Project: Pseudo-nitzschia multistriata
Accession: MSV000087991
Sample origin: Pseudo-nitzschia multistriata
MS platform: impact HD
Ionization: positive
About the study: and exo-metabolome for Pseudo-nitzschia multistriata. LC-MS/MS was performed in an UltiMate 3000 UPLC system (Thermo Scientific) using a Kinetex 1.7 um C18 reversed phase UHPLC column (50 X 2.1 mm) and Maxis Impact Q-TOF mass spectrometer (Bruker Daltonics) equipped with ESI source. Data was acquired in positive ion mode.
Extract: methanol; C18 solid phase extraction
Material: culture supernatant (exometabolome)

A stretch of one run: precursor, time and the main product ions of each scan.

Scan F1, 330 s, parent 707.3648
124.0520 2%
237.0924 2%
341.1432 1%
365.1890 1%
368.3795 2%
385.1676 2%
386.1775 1%
495.2616 1%
587.4080 3%
605.4167 2%
705.2985 1%
705.3832 2%
705.5159 3%
707.3649 100%

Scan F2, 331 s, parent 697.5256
195.0712 1%
197.0505 1%
221.0916 1%
295.1325 1%
362.3329 7%
363.3278 2%
368.3763 2%
381.1726 1%
385.1699 4%
386.1678 1%
529.3226 1%
605.4173 2%
695.5367 1%
697.5260 100%

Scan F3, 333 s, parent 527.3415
267.0787 1%
270.2257 2%
298.2531 1%
316.2104 1%
326.2888 2%
344.2434 1%
415.2116 4%
416.2146 1%
455.2469 2%
456.2504 7%
457.2552 3%
485.3729 1%
525.2868 2%
527.3424 100%

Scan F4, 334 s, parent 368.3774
116.0656 8%
123.0433 8%
139.0397 7%
165.9493 7%
179.0379 5%
199.9340 5%
209.0525 9%
223.0727 4%
237.0869 6%
284.2759 14%
321.1439 4%
366.3039 20%
366.3669 5%
368.3774 100%

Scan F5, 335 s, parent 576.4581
95.0434 3%
102.0849 3%
123.0069 3%
124.0481 3%
181.0539 2%
197.0527 2%
217.0824 2%
235.1098 2%
239.1228 2%
307.1366 2%
334.2229 12%
573.4330 3%
574.4526 5%
576.4574 100%

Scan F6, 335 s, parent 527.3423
121.0648 3%
123.0035 5%
181.0545 4%
209.0559 4%
237.0907 5%
385.1679 3%
415.2161 5%
456.2578 4%
484.3586 3%
485.3683 11%
486.3848 3%
525.2840 10%
525.4470 46%
527.3424 100%

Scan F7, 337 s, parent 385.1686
119.0482 3%
121.0638 4%
123.0036 8%
137.0608 3%
142.9042 80%
160.9173 3%
197.0499 3%
225.0517 3%
237.0864 5%
265.1402 4%
303.2141 4%
383.1738 97%
383.3351 5%
385.1687 100%

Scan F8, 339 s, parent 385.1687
107.0456 3%
123.0045 7%
123.0445 5%
142.9042 44%
144.9005 7%
160.9180 7%
237.0866 6%
255.1022 8%
303.2093 4%
382.3367 4%
382.3946 4%
383.1747 59%
383.3346 6%
385.1693 100%

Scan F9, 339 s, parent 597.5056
122.0592 4%
123.0039 1%
124.0493 12%
125.0532 1%
137.0233 1%
237.0904 1%
251.1045 1%
279.1022 1%
363.1609 1%
383.1767 1%
429.3038 1%
595.2432 1%
595.3461 1%
597.5063 100%

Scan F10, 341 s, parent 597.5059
122.0581 11%
123.0025 2%
123.0598 2%
124.0497 47%
125.0530 4%
195.0721 1%
295.1352 2%
362.3262 1%
363.1571 2%
385.1689 2%
419.2331 1%
429.3048 2%
595.3797 2%
597.5049 100%

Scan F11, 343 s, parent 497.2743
123.0035 6%
137.0229 3%
193.0577 3%
195.0735 3%
237.0867 3%
251.1084 3%
255.0968 3%
385.1402 2%
441.2076 23%
442.2158 10%
495.2476 3%
495.3660 4%
495.4270 2%
497.2755 100%

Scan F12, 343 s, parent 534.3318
251.0268 26%
252.0293 4%
282.2626 3%
307.0945 60%
308.0969 9%
309.1025 3%
363.1606 100%
364.1644 22%
365.1678 3%
419.2261 21%
420.2294 6%
441.2081 4%
475.2931 4%
497.2746 24%

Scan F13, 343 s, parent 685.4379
123.0050 3%
126.0552 3%
137.0222 3%
181.0548 3%
197.0507 3%
295.1354 3%
329.1378 4%
367.1627 3%
369.1780 3%
519.2610 3%
647.3745 3%
683.4362 5%
683.5543 4%
685.4378 100%

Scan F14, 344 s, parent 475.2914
123.0051 3%
197.0508 3%
251.0262 93%
252.0293 14%
269.0378 3%
292.0561 2%
307.0938 100%
308.0976 15%
309.1006 3%
363.1609 70%
364.1635 21%
419.2296 4%
473.3743 11%

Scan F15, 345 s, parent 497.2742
123.0052 6%
181.0558 6%
195.0730 4%
237.0852 4%
251.0664 4%
251.1055 3%
253.0875 3%
265.0842 3%
441.2099 37%
442.2094 8%
495.2336 3%
495.3611 5%
495.4338 4%
497.2734 100%

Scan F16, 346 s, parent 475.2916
109.0618 4%
169.0520 3%
251.0267 100%
252.0291 12%
269.0357 5%
307.0934 93%
308.0978 21%
309.1074 3%
325.2539 3%
363.1598 83%
364.1628 14%
419.2307 4%
473.3389 11%
473.3765 20%

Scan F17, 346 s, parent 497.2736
123.0047 15%
181.0545 7%
209.0527 7%
223.0746 7%
235.1089 10%
251.1098 9%
267.1044 7%
441.2094 47%
442.2095 13%
494.5639 8%
495.2378 9%
495.3588 11%
495.4288 12%
497.2742 100%

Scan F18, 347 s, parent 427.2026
123.0033 1%
142.9043 22%
160.9157 1%
179.0387 1%
209.0543 1%
223.0704 1%
256.2447 1%
347.2387 4%
385.1671 3%
386.1734 1%
424.3784 1%
425.2041 1%
425.3744 1%
427.2018 100%

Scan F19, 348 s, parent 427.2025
142.9044 18%
160.9158 1%
167.9626 1%
179.0380 1%
181.0555 1%
237.0865 1%
256.2411 1%
295.1382 1%
347.2412 6%
348.2439 1%
385.1721 4%
424.3858 1%
425.3498 1%
427.2021 100%

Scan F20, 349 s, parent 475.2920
95.0436 4%
109.0584 5%
149.0997 6%
163.1163 5%
251.0267 92%
252.0281 8%
307.0936 100%
308.0962 14%
325.2594 4%
363.1598 64%
364.1641 16%
419.2325 5%
473.3291 8%
473.3782 19%

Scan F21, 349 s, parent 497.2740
123.0050 19%
153.0197 11%
181.0569 10%
183.0325 11%
191.0426 11%
193.0578 15%
195.0736 12%
237.0880 11%
441.2135 41%
494.4351 16%
495.2397 16%
495.3628 10%
495.4323 25%
497.2727 100%

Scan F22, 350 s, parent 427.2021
123.0427 2%
124.0509 2%
142.9038 24%
167.9628 1%
179.0750 2%
256.2418 2%
284.2764 5%
341.3504 3%
342.3496 2%
347.2430 4%
385.1691 4%
424.4374 4%
425.2102 2%
427.2020 100%

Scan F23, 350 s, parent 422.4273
284.2770 4%
325.2584 3%
340.3444 100%
341.3479 26%
342.3514 3%
422.4273 38%

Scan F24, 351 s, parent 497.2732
121.0251 16%
123.0028 13%
193.0563 19%
209.0552 14%
209.0907 12%
223.0711 14%
237.0878 17%
251.1036 17%
351.1661 14%
441.2097 45%
442.2094 12%
494.5580 21%
495.2519 20%
497.2744 100%

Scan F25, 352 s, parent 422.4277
340.3441 100%
341.3477 25%
342.3535 3%
381.3734 3%
422.4284 32%

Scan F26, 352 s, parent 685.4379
123.0437 2%
137.0186 3%
197.0527 2%
209.0539 3%
211.0679 2%
237.0927 2%
305.1525 2%
329.1428 4%
367.1639 2%
411.2091 2%
427.2004 4%
683.4269 3%
683.5387 4%
685.4370 100%

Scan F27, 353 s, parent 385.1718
102.0542 4%
123.0050 4%
179.0754 4%
181.0542 4%
183.0356 4%
197.0494 4%
211.0699 4%
237.0884 5%
255.1006 6%
382.3332 6%
382.3951 100%
383.1929 3%
383.3978 58%
385.1698 11%

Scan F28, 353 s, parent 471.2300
123.0038 1%
142.9044 17%
160.9175 2%
251.0253 4%
303.2071 1%
307.0916 4%
363.1583 3%
391.2702 6%
468.4118 2%
468.5350 1%
469.3086 2%
469.3669 1%
469.4194 2%
471.2310 100%

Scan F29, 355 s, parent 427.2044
123.0051 12%
124.0495 8%
142.9043 21%
151.0402 7%
167.9623 9%
181.0565 10%
237.0889 21%
347.2412 7%
385.1687 13%
424.3811 7%
424.4412 11%
425.3844 6%
425.4448 7%
427.2015 100%

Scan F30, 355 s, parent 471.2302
95.0415 1%
123.0043 1%
142.9041 15%
165.0263 1%
251.0252 3%
307.0926 1%
363.1598 2%
385.1693 1%
391.2708 5%
392.2761 1%
468.4101 1%
469.3083 3%
469.4081 1%
471.2312 100%

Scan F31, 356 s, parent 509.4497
177.0600 1%
251.1046 1%
282.2250 1%
293.1215 1%
307.1377 1%
310.2584 2%
341.2551 2%
369.2846 14%
370.2904 3%
427.2034 2%
471.2284 2%
507.2614 1%
507.3175 2%
509.4504 100%

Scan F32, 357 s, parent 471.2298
142.9043 18%
181.0567 1%
251.0255 5%
307.0924 4%
363.1642 3%
385.1680 2%
391.2684 5%
468.3578 1%
468.4143 4%
468.5340 2%
469.3075 4%
469.3738 3%
469.4099 2%
471.2299 100%

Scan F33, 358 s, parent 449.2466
95.0416 3%
111.0765 3%
149.0977 3%
193.0540 3%
369.2856 100%
370.2892 26%
371.2936 3%
391.1964 4%
393.2203 3%
446.4306 6%
447.2711 6%
447.3703 4%
447.4305 3%
449.2455 4%

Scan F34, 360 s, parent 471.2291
119.0458 4%
123.0053 3%
142.9036 18%
209.0517 4%
223.0704 3%
251.0265 10%
307.0926 8%
363.1599 7%
391.2827 5%
468.4149 8%
468.5338 4%
469.3085 14%
469.4212 6%
471.2304 100%

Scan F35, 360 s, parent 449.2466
123.0042 9%
221.0876 7%
223.0718 7%
263.1088 7%
321.1842 7%
335.1668 7%
369.2864 100%
370.2882 10%
393.2141 8%
446.3778 18%
446.4236 15%
447.2865 14%
447.3768 15%
447.4305 13%

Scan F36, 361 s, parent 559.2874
88.0684 1%
142.9056 2%
237.0890 2%
265.0863 1%
413.3161 1%
439.3336 7%
440.3397 2%
471.2278 2%
479.3252 3%
480.3259 1%
515.2581 2%
557.3112 2%
557.4431 1%
559.2861 100%

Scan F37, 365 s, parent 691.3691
123.0040 2%
237.0910 1%
255.0617 1%
311.1329 1%
501.3700 2%
519.2609 1%
571.4141 5%
572.4294 1%
603.3119 5%
604.3081 3%
605.3121 1%
688.4515 1%
689.5198 2%
691.3688 100%

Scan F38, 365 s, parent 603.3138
123.0018 3%
181.0559 3%
195.0709 2%
197.0502 2%
211.0703 3%
311.1308 2%
483.3610 6%
515.2612 3%
519.2508 3%
523.3557 3%
600.5399 3%
601.2731 2%
601.4626 8%
603.3142 100%

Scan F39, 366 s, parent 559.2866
123.0028 11%
123.0487 4%
137.0222 5%
181.0567 3%
197.0550 4%
209.0568 8%
223.0686 5%
237.0881 7%
439.3361 9%
519.2512 6%
557.2899 4%
557.4309 7%
557.4808 5%
559.2847 100%

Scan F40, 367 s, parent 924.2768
223.0399 20%
284.9922 16%
299.0453 39%
355.0573 100%
356.0582 33%
357.0558 21%
359.0165 42%
360.0175 12%
371.0903 39%
372.0902 15%
373.0778 11%
429.0806 35%
430.0819 14%
445.1133 14%

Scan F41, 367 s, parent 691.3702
181.0582 2%
197.0516 2%
237.0883 2%
329.1454 3%
351.1660 2%
385.1751 1%
421.2105 1%
571.4075 2%
603.3162 2%
688.4422 3%
688.5955 2%
689.4789 2%
689.5276 4%
691.3696 100%

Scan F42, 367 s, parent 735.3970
137.0221 1%
197.0536 2%
211.0684 3%
255.1059 1%
383.1402 1%
395.1936 1%
431.1786 2%
519.2507 2%
615.4473 2%
648.3361 1%
733.3622 1%
733.4744 2%
733.5610 4%
735.3958 100%

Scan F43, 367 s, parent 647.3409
123.0037 7%
137.0242 3%
153.0186 3%
163.0836 2%
197.0494 2%
255.1017 3%
267.1025 2%
343.1646 2%
364.3525 3%
385.1676 2%
527.3811 5%
559.2830 4%
645.4980 6%
647.3433 100%

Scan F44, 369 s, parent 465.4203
93.0274 2%
111.0780 3%
179.0379 5%
223.0702 4%
237.0869 3%
242.2638 2%
293.1164 3%
333.1542 2%
463.2172 3%
463.2594 8%
463.2888 5%
463.3418 3%
463.3917 9%
465.4217 100%

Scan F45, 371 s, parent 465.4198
123.0036 4%
181.0565 3%
209.0539 3%
221.0908 3%
237.0859 4%
293.1222 3%
295.1317 4%
298.3289 3%
405.2136 3%
462.4044 3%
463.2575 4%
463.2909 4%
463.3918 5%
465.4219 100%

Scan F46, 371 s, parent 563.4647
153.0228 9%
181.0214 8%
181.0567 4%
191.0792 9%
209.0923 100%
210.0950 17%
219.0774 5%
237.0898 77%
238.0928 8%
265.1611 4%
282.2593 5%
507.4048 4%
524.3889 4%
561.3916 10%

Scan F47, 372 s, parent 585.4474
123.0039 6%
179.0714 4%
195.0705 7%
197.0534 4%
205.0576 4%
209.0518 6%
211.0680 5%
267.1052 5%
295.1328 8%
339.1351 4%
502.3806 4%
583.2987 6%
583.4861 10%
585.4464 100%

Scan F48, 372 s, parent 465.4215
123.0045 2%
193.0512 2%
209.0506 2%
223.0708 2%
237.0865 3%
277.1203 2%
295.1268 3%
393.1756 2%
407.1888 2%
462.4030 3%
463.2637 3%
463.2952 3%
463.3981 6%
465.4206 100%

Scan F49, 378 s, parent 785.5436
122.0587 37%
124.0509 14%
237.0921 4%
345.0871 8%
495.2681 7%
513.2814 100%
514.2854 26%
515.2843 8%
551.3267 5%
649.4099 60%
650.4151 35%
651.4161 8%
663.4570 5%
785.5426 68%

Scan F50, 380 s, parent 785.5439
122.0590 29%
124.0505 14%
345.0868 8%
495.2633 5%
513.2807 100%
514.2880 23%
515.2802 9%
607.3936 4%
649.4122 65%
650.4146 23%
651.4132 8%
663.4525 4%
783.6361 4%
785.5429 72%

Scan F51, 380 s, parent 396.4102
107.9234 4%
116.0679 4%
123.0059 6%
181.0555 6%
193.0582 11%
209.0521 6%
211.0705 3%
223.0696 6%
237.0875 6%
238.0955 3%
251.1004 3%
357.1356 7%
394.3362 16%
396.4107 100%

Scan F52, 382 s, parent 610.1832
91.0132 10%
149.0124 12%
167.0251 38%
239.0730 57%
284.9934 45%
299.0461 53%
300.0460 13%
301.0438 11%
303.0053 14%
355.0584 100%
356.0579 36%
357.0542 17%
415.0311 11%
418.9862 23%

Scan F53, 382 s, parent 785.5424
122.0589 85%
123.0625 8%
124.0509 22%
345.0846 10%
495.2628 9%
513.2838 100%
514.2884 25%
551.3249 8%
607.3940 9%
649.4127 85%
650.4174 27%
651.4105 9%
783.5925 8%
785.5427 75%

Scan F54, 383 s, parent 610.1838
72.9990 12%
167.0250 35%
239.0731 69%
240.0739 14%
284.9919 39%
285.9918 13%
299.0461 51%
300.0454 14%
303.0044 12%
344.9619 11%
355.0580 100%
356.0586 32%
357.0557 15%
418.9865 27%

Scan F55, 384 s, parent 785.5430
122.0589 74%
124.0503 25%
237.0854 7%
451.2771 7%
481.2474 8%
513.2800 100%
514.2877 27%
515.2862 9%
551.3220 12%
649.4120 90%
650.4131 35%
651.4130 17%
783.5872 7%
785.5409 90%

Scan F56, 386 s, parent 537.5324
251.1071 2%
254.2289 3%
281.2783 15%
282.2621 100%
283.2664 16%
299.2903 19%
300.2914 4%
307.0950 4%
363.1588 5%
455.2352 2%
497.2751 8%
537.5323 2%

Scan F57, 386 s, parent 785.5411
122.0588 65%
123.0624 16%
124.0492 20%
451.2726 9%
513.2821 100%
514.2832 36%
515.2808 11%
551.3248 9%
649.4099 92%
650.4146 28%
651.4158 10%
663.4490 7%
783.5974 8%
785.5405 93%

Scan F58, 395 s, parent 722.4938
439.1943 6%
495.2604 26%
496.2627 8%
551.3248 32%
552.3275 12%
553.3330 2%
607.3903 29%
608.3947 12%
609.3935 3%
663.4540 16%
664.4571 9%
685.4362 100%
686.4402 22%

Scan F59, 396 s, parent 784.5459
118.0840 3%
122.0587 100%
123.0608 9%
124.0490 34%
495.2614 8%
496.2625 4%
551.3246 14%
552.3276 6%
607.3904 14%
608.3934 5%
663.4556 10%
664.4576 3%

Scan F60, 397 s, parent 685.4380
685.4374 100%

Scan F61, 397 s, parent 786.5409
122.0586 100%
123.0611 9%
124.0496 45%
125.0515 4%
127.0856 2%
439.1975 3%
495.2599 17%
496.2652 5%
551.3264 21%
552.3304 8%
607.3914 19%
608.3925 7%
663.4563 13%
664.4570 7%

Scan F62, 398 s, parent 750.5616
84.0363 5%
86.0516 9%
88.0676 100%
89.0706 5%
90.0463 3%
495.2625 24%
496.2660 9%
551.3288 21%
552.3320 10%
607.3908 19%
608.3960 6%
663.4545 13%
664.4598 6%
685.4327 3%

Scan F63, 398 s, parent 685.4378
685.4377 100%

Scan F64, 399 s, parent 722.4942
439.1962 6%
495.2612 32%
496.2656 10%
551.3262 38%
552.3298 13%
553.3344 3%
607.3907 33%
608.3938 14%
609.3976 3%
663.4548 20%
664.4581 9%
665.4600 2%
685.4379 100%
686.4406 21%

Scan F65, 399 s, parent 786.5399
122.0587 100%
123.0616 10%
124.0494 44%
125.0519 3%
495.2608 14%
496.2628 5%
551.3256 21%
552.3305 8%
607.3908 20%
608.3953 8%
663.4537 15%
664.4592 7%

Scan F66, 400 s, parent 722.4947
439.1952 5%
495.2609 31%
496.2637 10%
551.3260 34%
552.3292 12%
553.3342 2%
607.3910 32%
608.3940 12%
609.3983 3%
663.4544 16%
664.4567 7%
685.4377 100%
686.4404 22%

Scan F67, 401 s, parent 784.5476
118.0844 5%
122.0587 100%
123.0610 8%
124.0494 31%
125.0521 2%
495.2613 10%
551.3252 14%
552.3286 5%
607.3907 14%
608.3939 5%
663.4541 10%
664.4602 3%

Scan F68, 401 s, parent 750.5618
86.0517 12%
88.0678 100%
89.0712 6%
123.0045 3%
211.0656 3%
495.2615 12%
496.2625 8%
551.3276 14%
552.3235 5%
607.3942 11%
608.3937 7%
663.4481 8%
664.4622 4%
748.5413 3%

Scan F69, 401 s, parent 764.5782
100.0694 5%
102.0862 100%
103.0892 6%
197.0525 3%
495.2542 9%
496.2599 3%
551.3295 10%
552.3271 5%
607.3908 13%
608.3881 3%
609.3953 3%
663.4564 7%
664.4634 2%
685.4403 7%

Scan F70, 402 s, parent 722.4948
439.1956 6%
440.1961 2%
495.2616 32%
496.2639 10%
551.3260 32%
552.3287 12%
553.3343 3%
607.3914 27%
608.3936 10%
609.3967 3%
663.4561 15%
664.4590 6%
685.4374 100%
686.4418 21%

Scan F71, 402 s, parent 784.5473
122.0588 100%
123.0608 10%
124.0493 20%
495.2589 9%
551.3246 13%
552.3331 4%
607.3945 9%
608.3940 4%
663.4537 6%

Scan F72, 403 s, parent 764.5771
100.0700 12%
101.0731 7%
102.0864 100%
103.0898 8%
193.0531 6%
237.0845 7%
311.1320 6%
495.2604 8%
496.2744 6%
551.3277 17%
552.3339 6%
607.3871 17%
608.3929 7%
663.4496 14%

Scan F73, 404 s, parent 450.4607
195.0710 3%
368.3777 100%
369.3798 25%
370.3844 5%
450.4617 36%

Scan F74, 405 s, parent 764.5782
100.0703 7%
102.0864 100%
103.0906 9%
106.0438 5%
197.0543 9%
237.0877 7%
239.0695 5%
283.0967 6%
397.1741 5%
495.2586 8%
551.3301 8%
607.3956 9%
608.3975 8%
664.4569 6%

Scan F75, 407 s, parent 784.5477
118.0833 4%
122.0585 100%
123.0037 3%
123.0628 7%
124.0497 25%
125.0543 2%
385.1723 3%
495.2627 5%
551.3269 10%
552.3325 3%
607.3948 6%
608.4001 3%
663.4583 7%
664.4612 2%

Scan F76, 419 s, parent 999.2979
223.0407 15%
284.9921 13%
299.0458 40%
300.0469 11%
355.0583 100%
356.0588 30%
357.0566 22%
359.0163 40%
360.0169 12%
371.0900 45%
372.0902 18%
429.0812 30%
430.0818 14%
445.1126 15%

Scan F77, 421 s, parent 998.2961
223.0388 19%
284.9917 14%
299.0453 48%
300.0461 17%
355.0578 100%
356.0570 40%
357.0558 24%
359.0166 53%
360.0190 13%
371.0905 51%
372.0890 16%
429.0812 39%
430.0829 15%
445.1121 19%

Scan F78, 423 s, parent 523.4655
123.0035 2%
209.0532 3%
221.0902 1%
234.0962 1%
235.1111 1%
237.0880 1%
267.0995 1%
269.1179 1%
277.1218 2%
279.0692 1%
520.2566 2%
520.2903 1%
521.2645 2%
523.4661 100%

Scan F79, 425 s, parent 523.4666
123.0039 2%
179.0397 1%
209.0521 2%
223.0779 1%
235.1083 2%
237.0885 1%
249.0888 1%
251.1017 1%
275.1435 1%
337.1488 1%
520.2514 3%
521.2689 3%
521.3416 1%
523.4664 100%

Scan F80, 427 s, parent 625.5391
137.0200 2%
197.0490 2%
235.1077 2%
329.1436 2%
393.9639 2%
413.9680 2%
455.9797 3%
477.9820 2%
540.0015 7%
558.0125 2%
622.0291 48%
623.0331 14%
624.0297 4%
625.5385 100%

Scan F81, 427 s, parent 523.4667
123.0047 5%
166.0673 2%
209.0524 2%
235.1055 2%
251.1025 2%
277.1244 2%
279.1075 2%
293.1534 2%
351.1621 4%
437.2180 2%
520.2604 7%
521.2623 5%
521.3774 2%
523.4665 100%

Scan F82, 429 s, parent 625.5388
123.0038 2%
209.0528 2%
311.1355 2%
323.1351 2%
331.9404 2%
393.9618 3%
477.9848 2%
540.0097 4%
558.0138 5%
622.0309 38%
623.0321 13%
623.5250 2%
624.0290 2%
625.5382 100%

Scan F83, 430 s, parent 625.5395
197.0527 2%
221.0552 2%
393.9567 2%
475.9865 2%
477.9832 3%
540.0049 10%
540.9991 2%
558.0178 3%
622.0295 56%
623.0345 19%
623.2661 2%
623.5267 4%
624.0378 5%
625.5380 100%

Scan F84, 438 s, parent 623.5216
123.0046 4%
197.0526 3%
323.1320 3%
331.9364 4%
393.9603 8%
415.9666 5%
455.9791 6%
457.9764 3%
475.9864 5%
477.9829 13%
540.0021 27%
558.0170 10%
621.4171 4%
623.5222 100%

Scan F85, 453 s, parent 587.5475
123.0016 2%
181.0552 2%
197.0490 2%
209.0529 1%
237.0871 2%
251.1033 2%
255.1027 1%
263.1106 1%
295.1382 1%
307.1341 1%
329.1483 1%
585.2889 1%
585.4797 1%
587.5477 100%

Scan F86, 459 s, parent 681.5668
123.0072 3%
181.0534 2%
237.0902 3%
385.1711 3%
495.2609 6%
496.2657 4%
551.3290 7%
552.3263 4%
607.3879 7%
608.3862 3%
663.4594 4%
678.3672 2%
679.3561 3%
681.5651 100%

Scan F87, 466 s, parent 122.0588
79.0108 5%
106.0247 24%
107.0302 12%
120.0443 24%
122.0584 100%

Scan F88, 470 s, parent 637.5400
123.0039 2%
179.0367 1%
197.0522 2%
209.0549 1%
237.0863 2%
251.1059 1%
253.0897 1%
265.0855 1%
283.0996 1%
295.1354 2%
351.1620 1%
635.3433 1%
635.5652 1%
637.5384 100%

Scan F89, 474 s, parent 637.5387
123.0064 2%
177.0566 2%
193.0584 1%
195.0732 1%
197.0505 2%
209.0516 1%
223.0698 3%
239.0645 1%
251.1044 2%
279.1377 1%
309.1477 2%
323.1343 2%
339.1252 1%
637.5377 100%

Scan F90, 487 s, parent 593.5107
122.0574 2%
123.0040 1%
179.0438 1%
181.0553 1%
209.0539 1%
251.1031 1%
295.1343 1%
323.1350 1%
335.1672 1%
351.1682 1%
590.4282 1%
591.3050 1%
591.3813 1%
593.5094 100%

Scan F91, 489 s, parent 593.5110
122.0582 2%
123.0034 2%
209.0539 2%
223.0725 1%
235.1082 1%
237.0891 1%
251.1035 1%
267.1026 1%
277.1231 1%
291.1415 1%
311.1271 1%
336.3148 1%
591.3377 1%
593.5103 100%
